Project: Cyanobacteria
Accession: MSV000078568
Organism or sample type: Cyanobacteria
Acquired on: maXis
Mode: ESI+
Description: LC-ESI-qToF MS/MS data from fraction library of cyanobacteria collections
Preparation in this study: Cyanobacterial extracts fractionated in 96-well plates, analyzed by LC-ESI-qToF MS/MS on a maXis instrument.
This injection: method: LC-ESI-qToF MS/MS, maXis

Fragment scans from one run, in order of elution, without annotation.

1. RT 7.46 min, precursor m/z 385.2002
M/Z | INTENSITY
--- | ---
130.084 | 12
152.194 | 14
217.124 | 36
218.127 | 25
221.113 | 15
226.122 | 12
257.145 | 14
258.160 | 100
261.150 | 12
273.183 | 12
275.165 | 35
276.166 | 16
287.164 | 50
299.163 | 45
300.165 | 13
301.172 | 18
305.697 | 13
339.193 | 20
349.727 | 13
367.224 | 43
368.232 | 21
383.218 | 38

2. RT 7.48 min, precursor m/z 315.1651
M/Z | INTENSITY
--- | ---
133.100 | 61
135.089 | 54
151.072 | 64
155.110 | 100
172.115 | 63
183.141 | 61
201.150 | 75
202.150 | 53
205.107 | 57
205.201 | 64
209.999 | 58
214.028 | 55
229.176 | 71
233.192 | 54
244.151 | 59
251.203 | 57
270.155 | 62
277.115 | 58
278.157 | 57
280.165 | 63
291.132 | 58
297.240 | 61

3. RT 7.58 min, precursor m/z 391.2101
M/Z | INTENSITY
--- | ---
109.061 | 74
128.985 | 74
135.117 | 86
149.022 | 72
185.084 | 71
196.119 | 69
197.135 | 78
209.932 | 67
223.076 | 71
223.128 | 72
236.180 | 71
257.223 | 79
261.029 | 69
282.308 | 71
285.091 | 88
289.152 | 72
315.197 | 76
325.349 | 98
329.204 | 78
331.721 | 86
350.885 | 100
375.258 | 76

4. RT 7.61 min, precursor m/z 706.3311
M/Z | INTENSITY
--- | ---
149.130 | 8
160.045 | 7
169.097 | 7
187.110 | 8
226.876 | 7
226.969 | 7
275.164 | 7
277.171 | 9
294.197 | 7
323.059 | 7
335.911 | 9
339.187 | 7
343.223 | 100
344.227 | 27
385.236 | 20
386.239 | 8
391.245 | 18
392.259 | 8
468.272 | 8
507.284 | 7
547.271 | 8
593.308 | 14

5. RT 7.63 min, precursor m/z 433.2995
M/Z | INTENSITY
--- | ---
185.092 | 21
215.019 | 21
219.175 | 30
220.045 | 21
223.138 | 24
226.947 | 42
235.134 | 21
259.209 | 21
309.253 | 22
312.296 | 22
323.194 | 100
324.198 | 46
327.162 | 26
331.087 | 23
331.145 | 24
337.236 | 92
344.206 | 27
377.162 | 23
398.076 | 23
412.190 | 22
430.274 | 21
431.260 | 34

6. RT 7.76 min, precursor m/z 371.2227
M/Z | INTENSITY
--- | ---
141.957 | 10
149.096 | 10
149.150 | 10
193.195 | 10
200.771 | 12
233.058 | 10
236.089 | 10
264.744 | 10
264.845 | 10
272.147 | 11
273.181 | 16
285.175 | 10
313.704 | 11
328.222 | 14
328.293 | 10
331.266 | 11
353.272 | 11
368.236 | 10
369.234 | 22
369.296 | 100
369.382 | 14
369.432 | 10

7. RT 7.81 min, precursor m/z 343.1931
M/Z | INTENSITY
--- | ---
74.062 | 72
103.053 | 80
120.092 | 72
187.023 | 72
234.080 | 68
253.248 | 70
256.113 | 87
263.198 | 62
295.147 | 63
299.195 | 78
300.226 | 100
301.231 | 73
303.137 | 65
303.238 | 67
304.994 | 80
305.227 | 63
317.187 | 68
319.146 | 85
327.000 | 63
341.146 | 97
341.202 | 75
341.259 | 65

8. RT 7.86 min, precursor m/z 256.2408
M/Z | INTENSITY
--- | ---
103.099 | 59
133.102 | 100
145.058 | 62
149.092 | 57
157.100 | 52
159.090 | 55
161.133 | 55
172.171 | 63
179.089 | 66
208.933 | 53
213.161 | 53
213.219 | 70
214.109 | 63
227.123 | 64
228.162 | 64
233.122 | 64
234.111 | 55
238.164 | 56
238.213 | 53
241.063 | 72
253.083 | 61
254.149 | 71

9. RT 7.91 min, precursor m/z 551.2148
M/Z | INTENSITY
--- | ---
95.014 | 31
133.103 | 31
203.037 | 39
235.047 | 34
249.163 | 33
283.075 | 34
296.092 | 47
338.206 | 34
417.766 | 31
422.249 | 35
449.222 | 32
463.233 | 33
466.168 | 34
467.209 | 35
473.239 | 33
494.230 | 44
511.157 | 36
518.324 | 36
521.265 | 33
523.259 | 81
533.255 | 100
534.245 | 38

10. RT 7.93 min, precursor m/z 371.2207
M/Z | INTENSITY
--- | ---
129.078 | 16
131.108 | 18
139.883 | 16
157.104 | 17
169.101 | 20
199.147 | 24
211.148 | 37
229.164 | 29
250.062 | 17
253.153 | 18
289.190 | 24
304.282 | 17
307.206 | 18
317.187 | 16
325.218 | 23
327.221 | 21
332.222 | 17
348.935 | 19
353.239 | 20
354.249 | 22
369.239 | 61
369.300 | 100

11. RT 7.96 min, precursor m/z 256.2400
M/Z | INTENSITY
--- | ---
111.116 | 72
129.855 | 100
133.066 | 69
135.117 | 67
137.100 | 74
139.112 | 75
159.115 | 74
159.160 | 77
163.003 | 66
164.879 | 66
173.128 | 79
193.104 | 95
209.100 | 69
212.751 | 97
213.923 | 75
214.914 | 80
219.214 | 69
222.140 | 77
237.182 | 72
237.219 | 66
238.192 | 67
240.270 | 77

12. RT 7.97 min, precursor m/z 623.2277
M/Z | INTENSITY
--- | ---
95.084 | 11
105.071 | 13
121.063 | 11
209.137 | 14
215.118 | 14
218.907 | 11
240.156 | 11
276.175 | 11
278.230 | 11
285.169 | 11
300.903 | 13
371.244 | 19
426.176 | 12
426.435 | 12
431.221 | 13
454.407 | 13
515.272 | 12
549.253 | 17
561.247 | 100
562.252 | 62
563.263 | 22
623.219 | 12

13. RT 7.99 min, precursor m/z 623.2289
M/Z | INTENSITY
--- | ---
157.118 | 7
257.236 | 7
277.178 | 7
286.309 | 8
331.674 | 9
338.187 | 13
433.226 | 9
457.267 | 8
473.239 | 10
487.267 | 8
516.246 | 8
525.417 | 9
532.252 | 8
533.250 | 13
545.271 | 7
546.249 | 11
547.274 | 8
547.341 | 10
561.251 | 100
562.250 | 34
563.263 | 16
564.266 | 12

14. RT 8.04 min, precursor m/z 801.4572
M/Z | INTENSITY
--- | ---
205.082 | 6
245.115 | 7
411.252 | 41
412.261 | 100
413.264 | 33
414.271 | 7
431.279 | 5

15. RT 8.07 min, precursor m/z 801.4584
M/Z | INTENSITY
--- | ---
205.084 | 5
245.117 | 6
324.234 | 5
345.245 | 6
411.250 | 22
412.261 | 100
412.334 | 5
413.268 | 26
414.263 | 7
415.277 | 5

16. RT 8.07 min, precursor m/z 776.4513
M/Z | INTENSITY
--- | ---
158.962 | 6
178.098 | 6
199.083 | 7
218.125 | 13
247.124 | 9
259.130 | 19
260.134 | 9
299.199 | 7
306.188 | 6
359.252 | 6
374.993 | 6
385.235 | 9
385.277 | 6
386.239 | 8
387.250 | 100
388.251 | 36
389.249 | 7
409.261 | 6
412.265 | 7
433.348 | 8
543.725 | 6
721.023 | 6

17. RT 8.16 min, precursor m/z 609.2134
M/Z | INTENSITY
--- | ---
219.097 | 21
450.685 | 23
475.225 | 26
477.229 | 33
485.232 | 24
486.212 | 27
500.210 | 22
503.245 | 36
504.244 | 23
515.247 | 27
521.248 | 37
531.232 | 45
532.241 | 51
549.249 | 36
550.255 | 96
551.253 | 40
559.241 | 100
560.229 | 21
563.267 | 23
577.245 | 24
591.259 | 48
607.318 | 23

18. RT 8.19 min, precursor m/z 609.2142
M/Z | INTENSITY
--- | ---
475.208 | 31
476.220 | 48
477.225 | 57
485.232 | 36
486.210 | 24
500.220 | 44
503.243 | 36
504.247 | 35
509.250 | 24
515.244 | 23
516.241 | 27
531.238 | 59
532.246 | 47
533.249 | 26
549.248 | 36
550.253 | 100
551.257 | 32
559.232 | 98
560.235 | 35
577.246 | 27
591.256 | 45
592.265 | 33

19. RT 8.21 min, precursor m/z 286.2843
M/Z | INTENSITY
--- | ---
99.927 | 8
103.073 | 8
125.135 | 7
128.085 | 8
131.039 | 8
137.132 | 13
187.115 | 9
197.096 | 8
197.991 | 7
202.866 | 8
205.081 | 8
205.986 | 7
208.214 | 11
210.802 | 11
243.173 | 9
243.232 | 100
244.233 | 17
245.865 | 11
254.993 | 8
261.243 | 11
284.295 | 22
284.328 | 11

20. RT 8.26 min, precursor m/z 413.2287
M/Z | INTENSITY
--- | ---
164.084 | 29
207.113 | 32
215.039 | 30
223.111 | 30
227.849 | 40
231.157 | 30
245.111 | 45
247.129 | 48
254.983 | 35
285.155 | 29
285.184 | 45
286.191 | 100
287.191 | 58
305.665 | 34
311.199 | 38
324.004 | 28
327.192 | 67
345.239 | 85
355.262 | 29
395.270 | 37
411.250 | 41
411.305 | 41

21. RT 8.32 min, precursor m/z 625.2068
M/Z | INTENSITY
--- | ---
219.098 | 27
422.241 | 35
451.215 | 71
452.211 | 29
465.225 | 53
466.242 | 35
467.238 | 30
479.241 | 43
480.245 | 37
492.214 | 28
493.259 | 51
536.243 | 27
537.253 | 36
538.257 | 100
539.259 | 32
547.240 | 29
548.234 | 45
565.244 | 57
566.242 | 65
581.287 | 30
607.295 | 27
623.272 | 35

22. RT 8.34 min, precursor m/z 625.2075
M/Z | INTENSITY
--- | ---
235.130 | 41
263.125 | 33
349.266 | 28
423.171 | 26
424.242 | 28
452.225 | 46
457.204 | 29
465.230 | 43
467.238 | 71
477.259 | 28
492.228 | 42
503.236 | 32
509.213 | 30
538.257 | 100
539.260 | 36
565.245 | 60
566.250 | 60
605.480 | 36
607.250 | 27
614.409 | 31
623.274 | 28
623.410 | 29

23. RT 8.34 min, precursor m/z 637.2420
M/Z | INTENSITY
--- | ---
158.964 | 10
192.040 | 7
321.148 | 7
362.930 | 8
411.350 | 7
461.833 | 7
473.198 | 9
473.248 | 9
474.215 | 6
487.215 | 6
487.246 | 9
489.224 | 8
490.236 | 11
517.255 | 16
533.253 | 7
542.295 | 7
547.269 | 14
561.249 | 100
562.255 | 47
563.264 | 22
573.244 | 8
593.310 | 9

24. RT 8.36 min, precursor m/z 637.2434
M/Z | INTENSITY
--- | ---
515.255 | 5
517.263 | 7
518.266 | 6
533.249 | 6
534.259 | 6
547.271 | 6
561.249 | 100
562.251 | 38
563.258 | 16
564.269 | 7

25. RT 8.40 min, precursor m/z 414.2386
M/Z | INTENSITY
--- | ---
109.105 | 10
157.128 | 11
165.114 | 9
247.135 | 14
255.133 | 13
255.166 | 11
273.022 | 9
276.930 | 9
286.316 | 9
301.181 | 10
318.216 | 10
349.271 | 100
350.274 | 18
371.161 | 15
379.462 | 10
392.212 | 10
393.353 | 20
394.229 | 14
411.363 | 13
412.256 | 46
412.324 | 13
412.365 | 30

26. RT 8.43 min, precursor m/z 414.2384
M/Z | INTENSITY
--- | ---
79.106 | 33
127.118 | 25
133.106 | 25
211.144 | 25
244.120 | 28
251.130 | 30
254.165 | 25
276.940 | 40
283.125 | 30
325.175 | 35
327.197 | 60
342.223 | 29
349.275 | 100
358.277 | 29
367.198 | 27
371.246 | 27
375.001 | 30
393.242 | 25
395.256 | 40
411.263 | 29
412.261 | 82
412.361 | 30

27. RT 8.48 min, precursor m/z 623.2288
M/Z | INTENSITY
--- | ---
475.210 | 22
476.216 | 28
477.227 | 41
485.231 | 38
490.223 | 23
494.268 | 24
499.214 | 34
503.240 | 34
515.241 | 63
521.249 | 28
522.248 | 21
531.239 | 100
532.244 | 21
549.243 | 37
550.256 | 93
551.262 | 90
552.267 | 38
559.233 | 74
560.236 | 26
577.240 | 51
605.272 | 55
606.281 | 37

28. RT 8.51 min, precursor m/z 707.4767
M/Z | INTENSITY
--- | ---
263.162 | 50
264.165 | 9
365.267 | 100
366.269 | 21

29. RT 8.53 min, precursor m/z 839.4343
M/Z | INTENSITY
--- | ---
226.953 | 26
365.267 | 95
385.181 | 31
429.159 | 26
449.220 | 26
461.363 | 27
494.561 | 42
495.230 | 28
495.565 | 31
497.312 | 58
498.300 | 45
556.327 | 32
569.318 | 31
597.387 | 31
775.459 | 30
803.479 | 28
805.504 | 100
806.509 | 36
821.503 | 39
822.501 | 39
837.499 | 43
837.552 | 54

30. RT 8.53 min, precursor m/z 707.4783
M/Z | INTENSITY
--- | ---
263.162 | 19
264.165 | 4
347.257 | 4
365.266 | 100
366.270 | 17
